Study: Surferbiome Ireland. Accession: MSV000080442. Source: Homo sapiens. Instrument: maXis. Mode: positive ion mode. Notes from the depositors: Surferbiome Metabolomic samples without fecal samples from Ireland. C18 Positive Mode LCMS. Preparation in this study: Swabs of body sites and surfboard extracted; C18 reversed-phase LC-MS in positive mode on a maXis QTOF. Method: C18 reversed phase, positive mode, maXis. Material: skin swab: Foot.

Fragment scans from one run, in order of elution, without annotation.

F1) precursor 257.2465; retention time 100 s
# +++ >25%
105.036,117.089,163.075,164.083,239.147
# ++ 5-25%
95.088,101.056,123.083,133.081,136.116,144.094,149.059,165.093,194.112,197.123,209.113,213.067,219.089,223.263,228.083,236.001,240.252

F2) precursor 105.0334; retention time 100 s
# +++ >25%
105.034
# ++ 5-25%
104.068,104.986,105.070

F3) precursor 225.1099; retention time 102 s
# +++ >25%
109.062,137.131,149.015,170.962,190.051,191.105,203.058,209.155,209.188,225.107
# ++ 5-25%
99.087,119.048,133.102,141.957,149.090,165.126,179.077,181.145,188.031,197.011,206.026,207.097

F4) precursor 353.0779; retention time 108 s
# +++ >25%
99.050,101.058,139.056,144.142,150.894,151.117,163.079,169.044,175.112,180.065,181.082,183.098,195.063,221.112,240.046,251.145,281.063,281.133,315.111,327.162,351.136,351.219

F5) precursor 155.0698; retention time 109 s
# +++ >25%
82.065,93.069,94.027,95.053,99.078,100.990,109.102,110.073,112.087,119.087,128.073,128.104,131.974,135.946,137.056,137.094,138.069,139.099,140.031,141.056,153.088,155.068

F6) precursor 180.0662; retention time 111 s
# +++ >25%
105.034,110.040,122.091,147.049,180.062
# ++ 5-25%
97.949,106.038,106.846,109.061,123.039,133.093,143.996,157.969,162.060,163.086

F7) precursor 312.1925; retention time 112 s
# +++ >25%
105.034,149.059
# ++ 5-25%
90.989,95.084,123.079,125.094,152.054,181.080,191.091,193.141,215.208,218.196,222.018,251.132,257.195,267.195,269.233,274.075,275.050,285.066,310.187,312.192

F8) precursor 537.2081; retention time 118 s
# +++ >25%
225.108,337.106,338.107
# ++ 5-25%
160.034,223.093,225.082,232.090,293.041,297.170,365.134
# + <5%
225.171,265.161,268.121,273.026,276.733,283.022,283.142,309.127,311.147,313.134,316.128,359.171

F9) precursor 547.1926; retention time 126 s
# +++ >25%
337.104,338.109
# ++ 5-25%
139.040,169.086,183.011,199.039,217.075,233.078,256.166,259.048,260.120,289.104,291.085,308.149,319.054,339.120,365.124,365.156
# + <5%
210.974,267.122,289.067,321.128

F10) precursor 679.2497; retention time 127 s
# +++ >25%
337.105,365.136
# ++ 5-25%
185.083,192.073,201.012,289.053,325.101,338.107,361.136,366.139,367.133,421.155,514.587
# + <5%
185.053,207.072,270.849,292.089,324.854,339.122,345.171,380.065,382.096

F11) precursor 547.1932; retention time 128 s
# +++ >25%
337.105,338.108
# ++ 5-25%
227.093,233.079,234.080,339.115,349.198,365.131
# + <5%
181.118,195.132,203.126,219.051,234.166,255.120,336.894,343.185,395.191,531.177

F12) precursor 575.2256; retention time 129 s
# +++ >25%
337.105,365.135,366.142
# ++ 5-25%
181.046,182.061,223.062,227.130,233.082,258.142,261.112,265.152,281.169,285.046,287.056,315.080,318.065,323.154,338.107,348.196,374.298,433.061,443.238

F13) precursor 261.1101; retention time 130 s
# +++ >25%
207.138,209.118,227.126,245.136,261.112
# ++ 5-25%
95.053,99.044,105.072,123.074,132.106,143.110,146.048,165.095,187.093,192.073,196.128,207.068,214.142,223.068,225.109,243.127,259.306

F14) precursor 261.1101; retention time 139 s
# +++ >25%
120.081,123.079,167.106,227.127,261.110
# ++ 5-25%
100.040,101.056,107.087,117.054,135.086,141.087,152.110,175.088,176.084,179.104,189.093,202.125,209.116,222.110,226.145,236.108,243.132

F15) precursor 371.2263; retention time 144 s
# +++ >25%
89.060,103.039,133.085,149.058,167.112,169.091,177.114,192.142,195.052,195.096,201.825,207.954,210.092,249.097,268.122,286.141,327.043,339.673,355.187,361.692,369.185,371.230

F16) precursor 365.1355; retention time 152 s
# +++ >25%
365.139
# ++ 5-25%
101.020,117.089,136.081,141.072,146.127,165.088,167.093,169.094,191.099,216.917,229.048,251.116,268.887,299.037,319.029,327.147,330.210,348.151,354.137,363.200,363.249

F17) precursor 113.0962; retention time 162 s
# +++ >25%
95.086,113.097

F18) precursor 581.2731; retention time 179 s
# +++ >25%
267.157
# ++ 5-25%
181.049,265.142,268.160,337.104,578.336,579.208
# + <5%
177.107

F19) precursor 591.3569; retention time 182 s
# +++ >25%
89.060,133.085,149.060,177.112,181.047,233.074,267.159,277.108,307.152,309.143,323.143,329.166,349.168,365.131,591.355
# ++ 5-25%
285.130,292.150,307.115,314.712,337.109,492.234,541.156

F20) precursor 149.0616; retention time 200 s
# +++ >25%
105.034,149.062
# + <5%
106.037

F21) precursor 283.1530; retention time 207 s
# +++ >25%
99.045,101.054,109.101,112.072,119.083,127.114,133.088,137.094,156.038,183.096,189.093,189.128,205.122,209.114,213.090,223.133,265.142,265.173,266.140,267.198,268.170,283.152

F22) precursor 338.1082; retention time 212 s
# +++ >25%
338.110
# ++ 5-25%
95.049,99.042,111.881,123.044,135.082,137.057,141.091,147.087,151.075,151.092,157.108,168.097,179.104,195.105,221.092,228.119,250.141,283.190,319.271,322.137,336.184

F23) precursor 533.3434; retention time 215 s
# +++ >25%
89.060,102.070,135.083,147.080,155.101,177.110,181.097,188.102,233.082,245.202,251.161,265.161,274.141,276.156,281.157,335.187,450.175,502.806,516.314,524.828,525.328,527.304

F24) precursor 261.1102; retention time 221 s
# +++ >25%
225.147,261.108
# ++ 5-25%
111.079,115.076,121.102,122.097,126.099,127.114,143.108,151.110,155.111,167.106,184.113,185.121,191.143,201.052,202.068,209.167,210.135,220.100,227.163,244.092

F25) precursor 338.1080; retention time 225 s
# +++ >25%
257.195,338.109
# ++ 5-25%
99.084,107.051,143.992,146.050,147.119,163.127,207.132,233.085,247.140,260.181,262.775,267.133,275.198,291.757,301.103,315.775,317.118,326.120,326.680,336.237

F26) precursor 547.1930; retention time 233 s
# +++ >25%
337.104,338.108
# ++ 5-25%
154.169,157.090,177.114,232.127,233.079,237.184,259.174,333.172,335.184,337.164,339.108,361.034,361.197,475.267,509.311,511.307,523.695,530.279,545.291
# + <5%
354.137

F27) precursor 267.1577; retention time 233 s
# +++ >25%
173.066,226.109,249.108,249.144,249.184,265.142,267.157
# ++ 5-25%
99.078,120.089,127.076,131.087,139.988,151.041,167.109,171.110,185.115,203.143,207.143,213.119,221.148,233.191,236.160

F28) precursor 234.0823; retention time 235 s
# +++ >25%
146.993,147.114,154.083,193.119,199.059,199.098,206.066,213.079,219.145,234.082
# ++ 5-25%
81.075,95.084,107.049,139.080,161.092,184.127,198.117,198.882,207.942,214.101,217.076,217.145

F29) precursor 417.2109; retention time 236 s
# +++ >25%
99.042,123.080,125.094,155.109,159.118,167.070,177.095,181.047,185.080,213.114,229.141,233.074,243.124,246.167,247.099,280.114,330.109,399.203,401.203,401.271,415.338,417.216

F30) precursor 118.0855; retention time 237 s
# +++ >25%
118.086
# ++ 5-25%
80.943,108.016
# + <5%
91.017
